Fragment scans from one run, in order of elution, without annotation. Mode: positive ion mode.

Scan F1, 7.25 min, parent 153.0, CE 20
110.0 999
153.0 430

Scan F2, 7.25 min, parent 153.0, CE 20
110.0 982
153.0 999

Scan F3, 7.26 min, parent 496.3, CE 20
86.1 32
104.1 556
105.1 26
184.1 650
185.1 41
258.1 17
313.3 16
478.3 55
479.3 14
494.3 35
496.3 999

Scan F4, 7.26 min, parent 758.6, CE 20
184.1 959
185.1 66
756.6 50
758.6 999

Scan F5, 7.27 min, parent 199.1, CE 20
137.1 999
157.1 319
181.1 392

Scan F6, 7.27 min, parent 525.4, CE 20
86.1 65
104.1 916
105.1 62
184.1 999
185.1 80
258.1 37
341.3 34
506.4 85
522.4 123
523.4 298
525.4 648

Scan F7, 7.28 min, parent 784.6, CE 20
184.1 999
782.6 431
784.6 460

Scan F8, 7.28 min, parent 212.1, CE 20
153.0 999
212.1 367

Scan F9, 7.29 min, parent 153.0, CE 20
110.0 999
153.0 782

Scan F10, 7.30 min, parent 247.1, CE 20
118.1 203
143.1 45
144.1 220
145.1 42
146.1 733
147.1 70
170.1 62
188.1 999
189.1 104
247.2 42

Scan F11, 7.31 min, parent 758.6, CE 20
184.1 737
185.1 36
756.6 61
758.6 999

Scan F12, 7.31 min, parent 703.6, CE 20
184.1 999
185.1 58
701.6 129
703.6 393

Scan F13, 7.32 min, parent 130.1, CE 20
73.1 999

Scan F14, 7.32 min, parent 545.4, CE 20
104.1 999
184.1 810
545.4 399

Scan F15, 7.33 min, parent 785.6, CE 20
184.1 999
782.6 170
783.6 186
785.6 249

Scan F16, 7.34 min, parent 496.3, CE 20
86.1 35
104.1 615
105.1 35
125.0 16
184.1 717
185.1 38
258.1 16
313.3 22
478.3 62
479.3 17
494.3 30
496.3 999

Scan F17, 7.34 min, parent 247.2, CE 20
118.1 281
144.1 245
146.1 807
147.1 80
170.1 68
188.1 999
189.1 108

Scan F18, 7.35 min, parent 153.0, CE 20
110.0 999
136.0 269
153.0 811

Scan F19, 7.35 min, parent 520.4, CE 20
86.1 48
104.1 964
105.1 56
125.0 24
184.1 999
185.1 37
502.3 33
504.4 42
506.4 30
518.3 35
520.3 919

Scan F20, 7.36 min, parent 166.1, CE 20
94.1 999

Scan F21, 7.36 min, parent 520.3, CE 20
86.1 46
104.1 816
105.1 46
184.1 999
185.1 42
258.1 29
459.3 25
502.3 41
504.4 30
506.4 36
518.3 39
520.3 892

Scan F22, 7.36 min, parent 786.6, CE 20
184.1 999
783.6 100
784.6 540
786.6 931

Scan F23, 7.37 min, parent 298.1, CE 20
166.1 999

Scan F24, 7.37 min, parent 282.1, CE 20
73.0 674
115.0 551
130.1 693
282.1 999

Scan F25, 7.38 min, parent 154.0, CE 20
110.0 999

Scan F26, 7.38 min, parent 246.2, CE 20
88.1 55
118.1 238
144.1 177
146.1 727
170.1 80
188.1 999
189.1 102
246.2 193

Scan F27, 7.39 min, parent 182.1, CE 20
182.1 999

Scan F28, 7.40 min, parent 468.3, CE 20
104.1 686
184.1 693
468.3 999

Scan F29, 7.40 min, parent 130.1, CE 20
73.1 251
84.0 999

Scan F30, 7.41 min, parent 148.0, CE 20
84.0 999

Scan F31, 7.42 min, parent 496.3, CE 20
86.1 37
104.1 601
105.1 33
184.1 663
185.1 40
258.1 15
313.3 14
478.3 51
479.3 15
494.3 27
496.3 999

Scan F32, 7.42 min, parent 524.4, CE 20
86.1 36
104.1 649
105.1 36
184.1 681
185.1 49
258.1 18
504.4 17
506.4 58
507.4 15
522.4 471
524.4 999

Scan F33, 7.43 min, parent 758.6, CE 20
184.1 880
185.1 41
756.6 33
758.6 999

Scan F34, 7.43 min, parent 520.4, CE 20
86.1 49
104.1 874
105.1 27
184.1 999
185.1 49
258.1 27
459.3 26
502.3 38
504.4 40
506.4 29
518.3 42
520.3 847

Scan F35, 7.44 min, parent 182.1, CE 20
182.1 999

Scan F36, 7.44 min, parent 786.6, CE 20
184.1 999
185.1 91
784.6 590
786.6 992

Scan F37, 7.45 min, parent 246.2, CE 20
118.1 146
144.1 255
146.1 755
147.1 93
188.1 999
189.1 163
246.2 253

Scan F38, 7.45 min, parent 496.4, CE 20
86.1 34
104.1 554
105.1 32
184.1 685
185.1 38
258.1 17
313.3 16
478.3 57
494.3 28
496.3 999

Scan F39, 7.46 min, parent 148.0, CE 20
84.0 999
85.0 975
87.0 493
102.0 773
130.1 652

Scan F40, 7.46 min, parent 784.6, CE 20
184.1 999
185.1 60
782.6 521
784.6 593

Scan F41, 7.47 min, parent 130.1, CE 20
84.0 999
130.1 84

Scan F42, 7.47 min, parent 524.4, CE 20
86.1 31
104.1 501
105.1 27
184.1 653
185.1 35
258.1 14
504.4 14
506.4 42
507.4 17
522.4 450
524.4 999

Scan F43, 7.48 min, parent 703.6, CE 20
184.1 999
185.1 60
701.6 113
703.6 459

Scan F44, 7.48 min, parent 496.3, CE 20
86.1 34
104.1 585
105.1 39
184.1 660
185.1 37
478.3 55
494.3 31
496.3 999

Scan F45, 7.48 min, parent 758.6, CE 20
184.1 799
185.1 41
756.6 64
758.6 999

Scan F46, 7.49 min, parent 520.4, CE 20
86.1 56
104.1 893
105.1 29
184.1 999
185.1 47
258.1 21
502.3 42
504.4 40
506.4 33
518.3 64
520.3 960

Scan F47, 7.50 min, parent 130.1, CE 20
73.1 95
84.0 999
130.1 107

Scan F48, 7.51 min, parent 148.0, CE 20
76.0 297
84.0 893
85.0 999
87.0 616
102.0 534
105.0 329
130.1 417
131.0 453
148.0 591

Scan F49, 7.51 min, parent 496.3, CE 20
86.1 37
104.1 575
105.1 37
184.1 699
185.1 40
313.3 18
478.3 59
479.3 15
494.3 31
496.3 999

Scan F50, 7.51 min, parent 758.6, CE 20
184.1 762
185.1 57
756.6 45
758.6 999

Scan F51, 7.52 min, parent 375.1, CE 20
108.1 49
182.1 999
183.1 104
358.1 35

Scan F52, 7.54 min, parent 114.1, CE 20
70.1 999

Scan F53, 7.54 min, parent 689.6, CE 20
184.1 999
689.6 476

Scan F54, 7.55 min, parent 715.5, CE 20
184.1 999

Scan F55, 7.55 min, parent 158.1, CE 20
98.1 103
158.1 999

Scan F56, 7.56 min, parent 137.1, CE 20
110.0 234
119.0 245
121.0 309
137.1 999

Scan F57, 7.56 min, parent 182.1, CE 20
108.0 999

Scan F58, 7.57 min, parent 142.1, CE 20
96.1 999
142.1 918

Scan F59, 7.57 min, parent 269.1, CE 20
136.1 62
137.1 999
138.1 50

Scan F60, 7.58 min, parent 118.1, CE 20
118.1 999

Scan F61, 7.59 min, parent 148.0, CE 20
76.0 276
84.0 664
85.0 999
87.0 579
102.0 746
105.0 295
130.1 468
131.0 480
148.0 470

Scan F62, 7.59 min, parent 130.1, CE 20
73.1 50
84.0 999
85.1 46
130.1 128

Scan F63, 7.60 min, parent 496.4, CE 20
86.1 39
104.1 652
105.1 35
184.1 708
185.1 41
258.1 15
313.3 19
478.3 56
479.3 16
494.3 34
496.3 999

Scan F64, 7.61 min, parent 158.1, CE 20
67.1 53
71.1 49
98.1 61
102.1 59
112.1 35
158.1 999

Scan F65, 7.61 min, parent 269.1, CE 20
136.1 31
137.1 999
138.1 72

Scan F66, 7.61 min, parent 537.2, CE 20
137.1 999
138.1 46
268.1 44
269.1 253
270.1 29

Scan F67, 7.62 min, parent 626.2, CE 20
137.1 999
269.1 392

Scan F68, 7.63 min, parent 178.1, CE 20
178.1 999

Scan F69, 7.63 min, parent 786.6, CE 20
184.1 999
783.6 124
784.6 657
786.6 786

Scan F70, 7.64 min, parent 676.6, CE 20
184.1 999
185.1 83
676.6 167

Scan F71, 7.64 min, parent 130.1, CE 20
73.1 32
84.0 999
85.1 37
130.1 102

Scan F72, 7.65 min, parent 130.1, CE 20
84.0 999
85.1 31
130.1 89

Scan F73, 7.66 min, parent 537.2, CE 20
137.1 999
138.1 60
268.1 22
269.1 232
270.1 23

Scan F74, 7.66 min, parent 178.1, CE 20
132.0 94
178.1 999

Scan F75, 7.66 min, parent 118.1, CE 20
72.1 283
118.1 999

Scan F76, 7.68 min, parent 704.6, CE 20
184.1 999
185.1 76
701.6 33
702.6 66
704.6 181

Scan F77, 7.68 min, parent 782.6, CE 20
184.1 999
185.1 79
782.6 730

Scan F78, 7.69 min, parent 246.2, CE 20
146.1 357
188.1 507
246.2 999

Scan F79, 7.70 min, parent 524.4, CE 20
86.1 33
104.1 525
105.1 25
184.1 572
185.1 33
341.3 16
504.4 16
506.4 36
521.4 15
522.4 409
524.4 999

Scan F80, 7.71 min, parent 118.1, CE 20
118.1 999

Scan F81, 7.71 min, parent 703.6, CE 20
184.1 999
185.1 56
701.6 120
703.6 410

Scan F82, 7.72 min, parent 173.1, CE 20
114.1 999

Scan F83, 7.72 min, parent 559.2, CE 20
159.0 325
291.1 999

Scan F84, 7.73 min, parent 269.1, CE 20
136.1 36
137.1 999
138.1 57

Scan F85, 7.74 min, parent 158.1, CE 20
67.1 27
95.1 30
98.1 66
102.1 41
112.1 39
158.1 999

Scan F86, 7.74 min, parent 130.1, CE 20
84.0 999
85.1 46
86.1 24
130.1 85

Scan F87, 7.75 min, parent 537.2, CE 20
137.1 999
138.1 59
268.1 35
269.1 221
270.1 28

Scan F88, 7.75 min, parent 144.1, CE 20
84.0 442
84.1 231
98.1 192
100.1 123
130.1 319
144.1 999

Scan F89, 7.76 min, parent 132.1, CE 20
73.1 83
84.0 999
85.1 127
132.1 375

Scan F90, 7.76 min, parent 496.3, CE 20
86.1 31
104.1 575
105.1 31
184.1 650
185.1 33
258.1 15
313.3 17
478.3 58
479.3 16
494.3 25
496.3 999

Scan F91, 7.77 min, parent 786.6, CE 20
184.1 999
783.6 117
784.6 673
786.6 902

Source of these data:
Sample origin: Homo sapiens
Acquired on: Bruker Impact II QqTOF
Material: serum
Method: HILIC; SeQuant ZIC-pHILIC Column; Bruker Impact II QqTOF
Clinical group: decompensated NAFLD-related cirrhosis
Sample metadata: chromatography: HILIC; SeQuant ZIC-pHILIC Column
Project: Cirrhosis-related metabolomics study
